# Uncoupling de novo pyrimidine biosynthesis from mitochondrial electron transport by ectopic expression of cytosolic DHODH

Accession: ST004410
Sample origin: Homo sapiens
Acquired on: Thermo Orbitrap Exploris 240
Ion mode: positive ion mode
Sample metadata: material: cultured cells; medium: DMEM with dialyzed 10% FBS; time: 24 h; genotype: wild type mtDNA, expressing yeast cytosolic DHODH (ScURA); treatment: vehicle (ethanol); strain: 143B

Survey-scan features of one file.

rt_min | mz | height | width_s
1.35 | 257.175 | 1.4e5 | 7
1.35 | 434.254 | 1.4e5 | 9
1.35 | 205.143 | 1.4e5 | 7
1.35 | 344.136 | 1.4e5 | 17
1.35 | 354.264 | 1.4e5 | 14
1.35 | 370.259 | 1.3e5 | 10
1.35 | 340.212 | 1.3e5 | 9
1.35 | 522.319 | 1.3e5 | 10
1.35 | 246.134 | 1.3e5 | 4
1.35 | 179.091 | 1.2e5 | 64
1.37 | 259.169 | 1.0e6 | 20
1.37 | 480.345 | 5.1e5 | 20
1.37 | 281.102 | 4.8e5 | 15
1.37 | 312.253 | 4.7e5 | 16
1.37 | 272.186 | 4.7e5 | 12
1.37 | 323.185 | 4.5e5 | 18
1.37 | 346.259 | 4.1e5 | 16
1.37 | 278.248 | 4.0e5 | 17
1.37 | 227.200 | 3.6e5 | 17
1.37 | 466.329 | 3.3e5 | 17
1.37 | 329.232 | 3.0e5 | 11
1.37 | 570.356 | 2.3e5 | 20
1.37 | 376.191 | 2.3e5 | 25
1.37 | 351.216 | 2.2e5 | 12
1.37 | 285.206 | 2.0e5 | 15
1.37 | 185.154 | 1.8e5 | 11
1.37 | 352.248 | 1.7e5 | 15
1.37 | 379.248 | 1.7e5 | 21
1.37 | 277.128 | 1.5e5 | 9
1.37 | 332.207 | 1.4e5 | 14
1.37 | 301.216 | 1.4e5 | 13
1.37 | 324.217 | 1.4e5 | 20
1.37 | 396.246 | 1.4e5 | 17
1.37 | 331.248 | 1.2e5 | 8
1.38 | 294.243 | 7.1e5 | 20
1.38 | 544.339 | 5.4e5 | 20
1.38 | 267.195 | 5.2e5 | 16
1.38 | 482.360 | 5.1e5 | 17
1.38 | 369.170 | 4.5e5 | 18
1.38 | 316.285 | 3.7e5 | 17
1.38 | 564.359 | 3.3e5 | 16
1.38 | 428.264 | 3.1e5 | 9
1.38 | 237.149 | 3.0e5 | 12
1.38 | 436.355 | 3.0e5 | 19
1.38 | 258.206 | 3.0e5 | 10
1.38 | 283.190 | 2.6e5 | 18
1.38 | 225.185 | 2.3e5 | 17
1.38 | 445.233 | 2.3e5 | 16
1.38 | 376.306 | 2.2e5 | 12
1.38 | 221.154 | 2.1e5 | 14
1.38 | 298.201 | 2.0e5 | 16
1.38 | 177.055 | 2.0e5 | 11
1.38 | 330.157 | 2.0e5 | 15
1.38 | 286.201 | 1.9e5 | 14
1.38 | 510.392 | 1.8e5 | 19
1.38 | 344.335 | 1.8e5 | 16
1.38 | 233.190 | 1.7e5 | 14
1.38 | 326.233 | 1.7e5 | 13
1.38 | 210.157 | 1.6e5 | 12
1.38 | 510.355 | 1.6e5 | 12
1.38 | 652.412 | 1.4e5 | 12
1.38 | 189.069 | 1.4e5 | 7
1.38 | 458.312 | 1.4e5 | 14
1.38 | 87.044 | 1.3e5 | 20
1.38 | 159.065 | 1.3e5 | 7
1.38 | 368.243 | 1.3e5 | 16
1.38 | 269.138 | 1.3e5 | 8
1.38 | 96.795 | 1.0e5 | 7
1.40 | 163.075 | 9.8e5 | 12
1.40 | 434.339 | 8.3e5 | 19
1.40 | 373.062 | 5.8e5 | 7
1.40 | 343.133 | 5.4e5 | 20
1.40 | 309.206 | 5.2e5 | 19
1.40 | 386.254 | 4.0e5 | 19
1.40 | 502.293 | 4.0e5 | 17
1.40 | 240.196 | 3.4e5 | 9
1.40 | 353.230 | 3.2e5 | 9
1.40 | 546.355 | 3.1e5 | 20
1.40 | 253.180 | 2.6e5 | 17
1.40 | 256.191 | 2.5e5 | 14
1.40 | 482.324 | 2.4e5 | 19
1.40 | 263.237 | 2.4e5 | 18
1.40 | 267.159 | 2.3e5 | 16
1.40 | 309.227 | 2.3e5 | 14
1.40 | 251.164 | 2.3e5 | 14
1.40 | 204.105 | 2.3e5 | 6
1.40 | 275.201 | 2.1e5 | 17
1.40 | 491.361 | 2.1e5 | 9
1.40 | 91.054 | 1.9e5 | 8
1.40 | 333.206 | 1.9e5 | 15
1.40 | 316.212 | 1.9e5 | 14
1.40 | 387.164 | 1.8e5 | 17
1.40 | 105.034 | 1.6e5 | 8
1.40 | 237.112 | 1.6e5 | 19
1.40 | 243.159 | 1.5e5 | 12
1.40 | 285.170 | 1.5e5 | 9
1.40 | 239.201 | 1.5e5 | 15
1.40 | 186.185 | 1.3e5 | 7
1.40 | 331.190 | 1.3e5 | 10
1.40 | 249.149 | 1.1e5 | 7
1.42 | 239.128 | 8.8e5 | 13
1.42 | 191.164 | 5.7e5 | 9
1.42 | 195.138 | 5.7e5 | 15
1.42 | 105.070 | 5.7e5 | 17
1.42 | 114.037 | 5.1e5 | 7
1.42 | 239.164 | 3.9e5 | 15
1.42 | 691.187 | 3.2e5 | 6
1.42 | 327.217 | 3.2e5 | 12
1.42 | 101.060 | 3.1e5 | 14
1.42 | 307.111 | 2.6e5 | 8
1.42 | 211.169 | 2.6e5 | 13
1.42 | 224.186 | 2.5e5 | 10
1.42 | 214.180 | 2.3e5 | 11
1.42 | 197.154 | 2.2e5 | 12
1.42 | 253.143 | 2.1e5 | 13
1.42 | 608.385 | 1.9e5 | 14
1.42 | 241.216 | 1.8e5 | 21
1.42 | 414.249 | 1.7e5 | 7
1.42 | 253.216 | 1.7e5 | 16
1.42 | 235.154 | 1.7e5 | 11
1.42 | 131.107 | 1.6e5 | 7
1.42 | 387.197 | 1.6e5 | 12
1.42 | 191.179 | 1.5e5 | 15
1.42 | 332.280 | 1.5e5 | 15
1.42 | 256.263 | 1.4e5 | 21
1.42 | 149.060 | 1.4e5 | 14
1.42 | 359.226 | 1.3e5 | 7
1.42 | 213.185 | 1.3e5 | 11
1.42 | 254.175 | 1.3e5 | 10
1.42 | 219.138 | 1.2e5 | 8
1.43 | 476.307 | 9.4e5 | 10
1.43 | 228.196 | 7.2e5 | 13
1.43 | 225.148 | 6.8e5 | 14
1.43 | 348.274 | 6.7e5 | 9
1.43 | 343.332 | 5.7e5 | 21
1.43 | 480.309 | 4.1e5 | 19
1.43 | 494.324 | 3.8e5 | 16
1.43 | 183.138 | 2.9e5 | 11
1.43 | 207.138 | 2.7e5 | 14
1.43 | 235.169 | 2.7e5 | 16
1.43 | 408.324 | 2.5e5 | 16
1.43 | 315.195 | 2.5e5 | 16
1.43 | 241.143 | 2.4e5 | 16
1.43 | 209.190 | 2.3e5 | 15
1.43 | 199.169 | 2.3e5 | 22
1.43 | 279.170 | 2.2e5 | 7
1.43 | 181.159 | 2.0e5 | 15
1.43 | 177.127 | 1.9e5 | 10
1.43 | 238.180 | 1.9e5 | 10
1.43 | 209.117 | 1.9e5 | 19
1.43 | 191.143 | 1.9e5 | 10
1.43 | 256.154 | 1.8e5 | 11
1.43 | 269.175 | 1.8e5 | 17
1.43 | 226.926 | 1.6e5 | 31
1.43 | 299.201 | 1.5e5 | 8
1.43 | 332.149 | 1.5e5 | 15
1.43 | 286.238 | 1.4e5 | 18
1.43 | 255.195 | 1.3e5 | 18
1.43 | 320.256 | 1.3e5 | 6
1.43 | 344.173 | 1.3e5 | 18
1.45 | 172.170 | 6.5e5 | 11
1.45 | 342.199 | 4.9e5 | 20
1.45 | 309.127 | 4.6e5 | 7
1.45 | 520.332 | 4.6e5 | 11
1.45 | 289.249 | 4.6e5 | 7
1.45 | 198.185 | 3.8e5 | 10
1.45 | 229.143 | 3.6e5 | 12
1.45 | 200.164 | 3.3e5 | 11
1.45 | 242.175 | 3.0e5 | 12
1.45 | 223.169 | 2.2e5 | 20
1.45 | 223.133 | 2.1e5 | 16
1.45 | 180.175 | 2.1e5 | 6
1.45 | 284.186 | 1.9e5 | 11
1.45 | 274.201 | 1.9e5 | 10
1.45 | 73.065 | 1.8e5 | 9
1.45 | 245.201 | 1.7e5 | 16
1.45 | 212.201 | 1.7e5 | 12
1.45 | 454.293 | 1.6e5 | 13
1.45 | 234.149 | 1.5e5 | 7
1.45 | 223.112 | 1.5e5 | 6
1.45 | 318.191 | 1.2e5 | 14
1.46 | 245.186 | 9.4e5 | 7
1.46 | 358.223 | 8.1e5 | 11
1.46 | 227.164 | 8.0e5 | 9
1.46 | 211.133 | 5.5e5 | 12
1.46 | 186.149 | 4.8e5 | 10
1.46 | 251.185 | 3.9e5 | 10
1.46 | 181.122 | 3.7e5 | 16
1.46 | 411.358 | 3.2e5 | 14
1.46 | 213.112 | 2.9e5 | 13
1.46 | 217.107 | 2.5e5 | 12
1.46 | 468.309 | 2.3e5 | 14
1.46 | 107.070 | 2.0e5 | 13
1.46 | 161.096 | 2.0e5 | 23
1.46 | 367.209 | 1.8e5 | 13
1.46 | 196.170 | 1.8e5 | 11
1.46 | 193.159 | 1.7e5 | 12
1.46 | 319.227 | 1.5e5 | 13
1.46 | 191.128 | 1.4e5 | 11
1.46 | 288.290 | 1.4e5 | 15
